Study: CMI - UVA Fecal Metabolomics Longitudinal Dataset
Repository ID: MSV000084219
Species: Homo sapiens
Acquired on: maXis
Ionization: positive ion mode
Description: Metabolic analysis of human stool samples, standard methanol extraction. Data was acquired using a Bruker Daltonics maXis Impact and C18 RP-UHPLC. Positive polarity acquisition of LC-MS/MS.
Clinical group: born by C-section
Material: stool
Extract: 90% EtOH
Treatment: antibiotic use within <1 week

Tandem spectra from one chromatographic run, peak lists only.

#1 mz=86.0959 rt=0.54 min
strong (>30%): 86.0954
medium (5-30%): 84.9565 86.0614
weak (<5%): 86.0347

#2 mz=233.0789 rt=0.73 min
strong (>30%): 233.0799
medium (5-30%): 79.0557 84.9589 105.0339 125.9863 143.9967 162.9758 187.9782 208.9725 216.9871
weak (<5%): 88.0765 89.9411 113.9529 125.0680 137.0924 141.1069 145.0179 147.0751 157.0864 161.9990 167.0097 177.0865 179.0163 197.0115 197.1001 213.9510 215.0246 215.1617

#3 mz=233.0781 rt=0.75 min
strong (>30%): 233.0782
medium (5-30%): 84.9589 105.0340 125.9878 127.0424 131.9725 143.9972 150.0863 158.9315 162.9662 163.0300 163.9710 174.1057 174.9921 181.0365 183.0144 191.0031 192.9981 202.0448 207.0306 214.1402 215.0190 217.2005
weak (<5%): 95.0489 102.0513 102.9725 109.0287 186.0145

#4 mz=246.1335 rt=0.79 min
strong (>30%): 200.1322 246.1361
medium (5-30%): 77.0157 84.0784 84.9585 85.0554 86.0953 98.0968 105.0340 125.9832 127.0608 128.1060 131.0576 143.9695 155.0091 159.9671 160.0011 169.0913 170.9104 173.0139 176.9862 182.1187 205.9803 206.9718 209.0420 209.1489 212.2101 218.1348

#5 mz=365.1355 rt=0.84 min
strong (>30%): 365.1355
medium (5-30%): 86.0973 126.0535 126.0913 128.0899 149.0234 192.9910 201.0651 207.0514 212.1074 212.1346 223.0169 243.0962 281.1488 283.1292 330.1841 330.4088 347.1811 348.1838
weak (<5%): 145.0168 154.9902 203.9184 206.9485 252.1402 252.9502 317.2015 339.2367 340.9919

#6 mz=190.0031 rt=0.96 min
strong (>30%): 84.9594
medium (5-30%): 86.0966 88.9808 100.9305 101.0140 102.0629 102.9692 114.9554 116.9736 117.9732 120.9703 125.9887 132.0023 138.9514 143.0282 144.0062 144.9585 145.0166 162.0810 162.9680 163.0310 166.9859 175.9723 181.0415
weak (<5%): 109.0617 163.9942

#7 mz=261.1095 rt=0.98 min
strong (>30%): 200.1271 228.1252 246.1393 261.1096
medium (5-30%): 86.0488 86.0954 87.0299 100.0791 100.1139 103.0631 127.0742 127.1148 128.1023 131.0581 131.0889 132.1020 140.9863 141.9617 144.0635 162.0721 173.0057 174.1134 186.0005 190.0685 214.9987 218.1433 219.0130 242.1971

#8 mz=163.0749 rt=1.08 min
strong (>30%): 84.9595 105.0334 163.0755
medium (5-30%): 77.0378 100.9295 100.9901 102.9721 104.0088 104.9670 114.0280 114.9566 116.9765 116.9975 117.9779 119.0016 120.0815 120.9967 126.0291 145.0173
weak (<5%): 75.0440 91.0529 95.0466 99.9690 131.0500 136.9306 144.9974 146.0166 146.9890

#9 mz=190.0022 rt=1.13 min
strong (>30%): 84.9601
medium (5-30%): 86.0958 97.0656 102.9681 105.0642 106.9612 114.9459 132.0995 134.9758 140.9434 143.0033 143.1148 144.9570 160.9728 162.0100 163.0307 181.0379

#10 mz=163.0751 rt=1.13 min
strong (>30%): 84.9590 105.0338 120.0791 163.0739
medium (5-30%): 90.9479 98.9762 99.0800 102.0968 116.9731 118.9401 121.0817 136.9525 145.0102 153.9561
weak (<5%): 105.9292 106.0646 126.0925 131.0473 132.9638 157.0179

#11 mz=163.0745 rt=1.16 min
strong (>30%): 84.9590 105.0325 163.0780
medium (5-30%): 77.0371 98.9891 102.9714 103.0284 118.9390 118.9692 120.0826 120.9830 122.0187 123.0725 145.0191 145.9286 155.0594
weak (<5%): 77.0706 102.9636 136.9563

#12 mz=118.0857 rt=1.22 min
strong (>30%): 118.0879
medium (5-30%): 100.0712

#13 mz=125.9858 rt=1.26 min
strong (>30%): 84.9597
medium (5-30%): 87.0438 102.9671 102.9902
weak (<5%): 92.9184 98.0972 109.0981 110.9761

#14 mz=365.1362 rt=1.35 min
strong (>30%): 365.1385
medium (5-30%): 122.0559 162.0775 164.1125 165.0806 203.1412 213.1298 215.0173 230.1407 247.1138 252.1310 275.1571 277.0763 281.1523 329.1829 359.2386
weak (<5%): 96.0794 138.0471 180.8864 196.1263 239.1014 244.0399 253.1347 301.1702 347.1819 347.3612 350.1791 355.0922

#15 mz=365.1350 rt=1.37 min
strong (>30%): 365.1362
medium (5-30%): 99.0228 115.0548 117.0808 126.0555 127.0827 128.8997 143.1105 152.0568 154.1944 161.0672 164.1031 184.9398 221.0016 231.0618 233.0738 233.1529 243.0934 254.9821 259.0849 266.1461 281.1536 282.1627 306.1188 313.0716 313.1769 329.1688 347.1816

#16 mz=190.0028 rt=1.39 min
strong (>30%): 84.9593
medium (5-30%): 86.0943 100.9366 102.9694 118.0882 121.0239 125.9854 132.0994 144.1176 149.0329 157.0821 162.9690 170.0445 181.0421
weak (<5%): 100.9684 105.0304 116.9619 167.0219 167.9633

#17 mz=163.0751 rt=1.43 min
strong (>30%): 84.9592 105.0328 163.0733
medium (5-30%): 85.9646 97.0119 102.9715 106.0348 118.9434 128.0197 133.0542 134.9592 135.0490 136.9535 138.9619 138.9855 145.9307 149.0663 154.9646
weak (<5%): 102.9488 114.9699 127.9784 143.9614 145.0981 146.9402 157.0150 157.0904 158.9573

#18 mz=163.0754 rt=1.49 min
strong (>30%): 84.9595 163.0766
medium (5-30%): 102.9680 105.0330 118.9421 146.9383
weak (<5%): 77.0372 84.9369 99.0421 100.9325 100.9904 102.0915 106.0370 114.9580 115.9656 116.9506 116.9701 117.9786 120.9802 136.9369 136.9548 143.9953 144.9951 145.0151 152.9435 154.9592 158.9595

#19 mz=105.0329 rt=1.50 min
strong (>30%): 77.0366 105.0336
medium (5-30%): 81.0322 102.9655

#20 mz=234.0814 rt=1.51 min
strong (>30%): 84.9597 86.0951 97.0114 99.0837 105.0316 106.9910 115.0378 129.0858 129.9870 144.9972 149.0126 156.9922 158.9689 169.1339 173.0030 173.1216 174.9912 176.9705 181.1232 183.0108 183.0452 193.0005 205.0138 223.0405 234.0803
medium (5-30%): 142.0851 187.1414 198.0786

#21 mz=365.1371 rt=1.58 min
strong (>30%): 365.1359
medium (5-30%): 127.0881 155.0840 213.1234 329.1754
weak (<5%): 108.0828 122.0621 125.0336 145.1024 152.0726 157.1058 164.1003 174.9865 179.0011 180.8731 212.1261 214.1253 233.0137 233.1513 235.1467 237.8707 243.1134 252.1313 260.0362 273.0242 287.9861 319.1894 326.9660

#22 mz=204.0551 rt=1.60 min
strong (>30%): 84.9598
medium (5-30%): 98.9752 100.9633 102.9693 105.0332 105.9738 114.9505 118.9441 125.9856 127.1080 130.9995 138.9958 142.0791 145.0180 145.9299 149.0124 152.0608 154.0374 157.1458 159.9650 161.0127 163.0287 165.0424 169.0878 181.0432 184.9819 187.0964 202.1470

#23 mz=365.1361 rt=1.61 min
strong (>30%): 365.1384
medium (5-30%): 127.0840 155.0828 186.0792 213.1234 214.1095 346.1574
weak (<5%): 85.1031 86.0584 116.9407 124.0722 152.0515 157.1149 173.9355 176.9339 187.1169 198.9955 209.0154 243.1016 261.0705 275.0457 281.1539 295.0347 298.1393 310.9082 319.0451 329.1649 357.3219

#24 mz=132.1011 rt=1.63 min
strong (>30%): 84.9591 86.0955 132.1003
medium (5-30%): 81.9528 86.0691 87.0992 90.9457 108.9555 110.9500 113.9606 114.9631 122.9753 130.0669

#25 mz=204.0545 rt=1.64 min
strong (>30%): 84.9586 181.9565
medium (5-30%): 83.0795 102.9705 105.0340 112.9879 113.9548 114.9833 116.0010 129.0166 134.9573 142.9550 143.9722 144.0737 144.9970 148.9936 156.9697 161.9709 163.9346 179.0236 181.0145

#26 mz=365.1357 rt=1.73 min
strong (>30%): 365.1397
medium (5-30%): 105.0356 122.0576 124.0726 127.0612 154.0692 155.0798 170.0840 213.1293 233.0756 247.8639 261.0437 285.0529 310.1650 311.1685 329.1617 335.1175
weak (<5%): 126.0556 127.0801 158.9284 188.0903 199.0588 203.1430 223.1384 271.1244 283.0287 339.2131 361.8815

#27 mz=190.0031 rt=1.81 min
strong (>30%): 84.9578 143.9948
medium (5-30%): 90.9477 102.9706 107.0008 115.9553 120.0809 120.9805 127.0328 130.9965 131.9496 134.9389 144.9557 149.0606 160.9679 162.9520 163.0197 166.8473 181.0373 182.0417

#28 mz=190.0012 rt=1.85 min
strong (>30%): 84.9591
medium (5-30%): 74.9764 100.9658 108.9121 113.0564 118.9405 120.9756 133.0984 143.9942 145.0233 146.9933 148.0795 153.0560 166.9903 170.9743 178.9601 181.0403
weak (<5%): 83.9978 130.8295

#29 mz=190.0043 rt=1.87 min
strong (>30%): 84.9597
medium (5-30%): 86.0960 88.9520 102.9693 110.0680 118.0739 122.9674 125.9835 126.0286 131.9267 142.9967 145.0159 147.0304 162.9661 163.0278 166.0847 167.9632 180.0401 180.9821 181.0385 182.9623
weak (<5%): 110.0979

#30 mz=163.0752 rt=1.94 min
strong (>30%): 84.9589 105.0339 163.0771
medium (5-30%): 77.0356 81.0459 85.0280 85.9647 86.9657 100.9332 100.9912 102.9739 104.9778 105.0690 113.0150
weak (<5%): 101.9665 114.9537

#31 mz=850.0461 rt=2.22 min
strong (>30%): 807.9997
medium (5-30%): 139.9871 153.0069 155.9864 210.0257 215.0295 227.9273 235.9815 245.9345 248.9163 257.1400 299.9458 319.9371 335.8527 359.9440 411.9374 422.9526 432.9322 543.9711 583.9775 636.7804 647.4145 653.5950 675.9763 721.7343 771.7494 809.0109 809.9879

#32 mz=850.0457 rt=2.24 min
strong (>30%): 808.0015
medium (5-30%): 105.9287 149.9487 157.9831 164.9542 175.9920 212.9167 226.9144 227.9238 228.9070 232.9164 243.9390 245.9007 245.9377 246.9153 299.9304 308.0382 329.9776 401.8226 453.9686 472.9235 532.9887 543.9296 635.9649 652.8878 675.9846 807.8610 808.9854

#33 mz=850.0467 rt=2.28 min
strong (>30%): 807.9976
medium (5-30%): 158.9086 175.1974 175.9921 212.9226 227.9206 245.9454 247.0059 339.9386 434.9272 548.6008 611.9432 675.9771 696.6431 807.8270 809.0075 850.0590
weak (<5%): 111.1151 226.9240 237.9560 308.9141 339.1020 359.9512 445.2350 448.0157 679.5955 696.8745 807.9281

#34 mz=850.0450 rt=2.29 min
strong (>30%): 808.0004
medium (5-30%): 167.9361 227.9287 245.9313 246.9233 246.9696 317.9445 563.9570 669.8293 675.9898
weak (<5%): 139.9834 197.0138 255.9159 258.9612 320.9130 321.0131 355.9503 358.9574 411.9601 420.4991 431.9543 460.9922 554.9886 595.0311 595.6454 695.9777 808.1250 850.0379

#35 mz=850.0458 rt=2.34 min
strong (>30%): 808.0016
medium (5-30%): 114.0094 158.9959 165.9414 174.9615 185.9487 197.0453 208.9698 212.9202 227.9247 228.9077 232.9152 235.9807 245.9360 256.9669 317.9310 324.9859 340.9229 359.9449 440.9824 543.9633 563.9529 674.5281 676.9671 690.3625 696.0063 726.8410 809.0018

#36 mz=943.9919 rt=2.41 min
strong (>30%): 943.9920
medium (5-30%): 149.0636 349.3913 365.0106 376.8906 397.9426 424.1619 445.3347 456.1208 538.9283 543.9880 581.9407 648.2636 728.9588 753.3344 755.4913 772.8134 776.9791 778.9487 781.3522 789.5098 852.9347 860.3267 901.9943
weak (<5%): 205.0452 403.8766 774.9498 798.8351

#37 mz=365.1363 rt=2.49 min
strong (>30%): 365.1415
medium (5-30%): 110.0673 122.0581 123.1005 127.0853 136.0778 155.0827 188.0701 213.1254 258.1224 281.1451 311.1561 329.1693
weak (<5%): 84.0449 132.0055 134.0481 142.0659 163.0328 170.0845 187.1128 200.0576 212.1345 224.0805 229.1279 243.0984 305.1443 335.0878 347.1806

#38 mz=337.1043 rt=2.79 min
strong (>30%): 337.1042
medium (5-30%): 85.0289 95.0583 120.0804 121.0640 159.0928 319.1170 335.1208 335.1619 335.1998
weak (<5%): 99.0456 132.0846 134.0802 151.0884 151.9676 165.0880 170.0458 177.0965 201.0831 213.1116 213.1360 216.0683 225.1453 242.0924 286.1801 299.1171 318.1992 335.2267

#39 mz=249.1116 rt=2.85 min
strong (>30%): 249.1109
medium (5-30%): 85.0207 97.0916 99.0419 107.0125 107.0887 117.0662 120.0813 123.0821 137.1057 139.1117 148.0453 149.0512 159.0190 161.0839 169.1094 172.0729 174.9902 177.0142 182.1879 189.1262 192.1693 203.0826 205.1663 217.1455 223.0285 231.1004 232.1017

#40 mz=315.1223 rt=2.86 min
strong (>30%): 105.0324 149.0600
medium (5-30%): 120.0804 150.0615 151.0414 201.1214 296.1873 313.2122
weak (<5%): 77.0356 86.0970 95.0843 98.0579 99.0434 123.0810 128.1044 132.0819 141.0891 147.1149 151.0647 159.0929 170.1543 197.1301 202.1239 203.0763 230.1911 296.2180 301.1566 313.1628

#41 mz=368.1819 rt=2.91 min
strong (>30%): 218.1296 236.1375
medium (5-30%): 121.0607 136.0519 148.0492 149.0584 209.1499 237.1502 351.2125 366.1895
weak (<5%): 127.1163 137.0602 163.0803 170.1259 173.1305 174.0659 175.0721 187.0459 187.0789 219.1324 228.1632 234.1190 250.1261 251.0934 254.1013 259.0842 331.1898 366.1362

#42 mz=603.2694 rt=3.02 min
strong (>30%): 227.0590 245.0696 263.0806 415.1640
medium (5-30%): 153.0207 165.0211 171.0327 181.0494 189.0479 209.0481 246.0718 264.0800 416.1684 433.1804
weak (<5%): 123.0460 151.0375 161.0243 165.0542 166.0907 201.0393 228.0584 281.0887 363.1697 365.1431 415.0992 417.1259 417.1752 600.3376

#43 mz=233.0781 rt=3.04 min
strong (>30%): 123.0411 169.0585 233.0749
medium (5-30%): 83.0820 98.0603 101.0238 105.0692 119.0854 120.0325 129.0924 130.0674 135.0395 146.0406 154.0483 156.0513 158.1534 159.0333 160.9944 162.0127 162.1150 166.0578 177.0532 190.1636 193.1285 200.0683 204.1118 209.0807 215.0434

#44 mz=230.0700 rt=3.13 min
strong (>30%): 105.0331 197.0118
medium (5-30%): 77.0379 106.0372 145.0173 149.0578 150.0628 160.9907 163.0274 179.0007 181.0380 207.0558 215.0229 225.0643 230.0689
weak (<5%): 95.0489 100.9902 104.9825 116.9992 119.0004 147.9807 151.0662 161.9974 175.1489 180.0040 184.0038 193.1598 198.0155

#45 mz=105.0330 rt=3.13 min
strong (>30%): 105.0332
medium (5-30%): 77.0379 95.0489
weak (<5%): 78.0414 96.0546

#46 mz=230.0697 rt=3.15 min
strong (>30%): 105.0333 149.0592
medium (5-30%): 77.0384 106.0364 150.0642 160.9897 163.0242 179.0012 181.0359 197.0115 207.0500 215.0262 225.0590 230.0695
weak (<5%): 81.0694 83.0868 87.0850 95.0448 95.0857 114.9687 117.0018 118.9995 137.0159 142.0460 148.9844 153.0699 175.0004 186.1094

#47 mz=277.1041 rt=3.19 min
strong (>30%): 277.1066
medium (5-30%): 77.0378 81.0669 99.0317 109.1068 113.0090 120.0792 121.0631 123.0442 123.1145 128.9648 130.0818 137.0941 139.0580 142.0733 157.0987 160.0658 171.0814 182.9889 184.0774 188.0662 191.1685 197.0093 198.1812 206.1371 208.0956 228.1231 260.1993

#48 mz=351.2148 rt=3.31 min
strong (>30%): 349.1992 351.2168
medium (5-30%): 109.0663 121.1015 349.1686
weak (<5%): 79.0529 95.0821 105.0691 112.0724 123.1096 125.0956 132.0822 145.0184 151.1237 161.0962 183.1085 197.0688 200.9836 211.0955 222.1187 225.0475 264.1833 273.1497 299.2369 307.1904 314.2723 333.2042 349.2492

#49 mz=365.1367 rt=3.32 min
strong (>30%): 365.1378
medium (5-30%): 99.0415 105.0361 107.0850 125.0627 145.0806 145.0969 164.0875 172.9516 174.0556 178.9120 207.0997 249.1493 250.0778 253.1025 267.1553 285.1052 363.1736 363.2125 363.2636
weak (<5%): 83.0490 84.0766 125.0983 163.0713 179.1680 241.0677 242.0726 312.1209

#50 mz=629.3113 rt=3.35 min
strong (>30%): 223.0739 279.1393 297.1500
medium (5-30%): 143.0459 167.0676 179.0041 181.0536 191.0858 203.0806 211.0718 219.0823 224.0766 229.0760 232.0877 237.0845 253.1045 261.1213 263.9971 280.1397 290.1028 298.1542 301.2177 319.1807 335.1844 351.2191 403.0770 421.1557 626.3620

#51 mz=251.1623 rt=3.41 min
strong (>30%): 251.1636
medium (5-30%): 79.0490 94.0667 95.0829 108.9962 113.0618 115.0763 126.0266 133.1018 136.1180 141.9736 145.0661 150.9676 170.0841 177.1232 180.1404 187.1084 192.1313 192.9554 193.0878 194.1164 200.0978 206.1580 213.1091 233.1056 233.1625 234.1248 247.0581
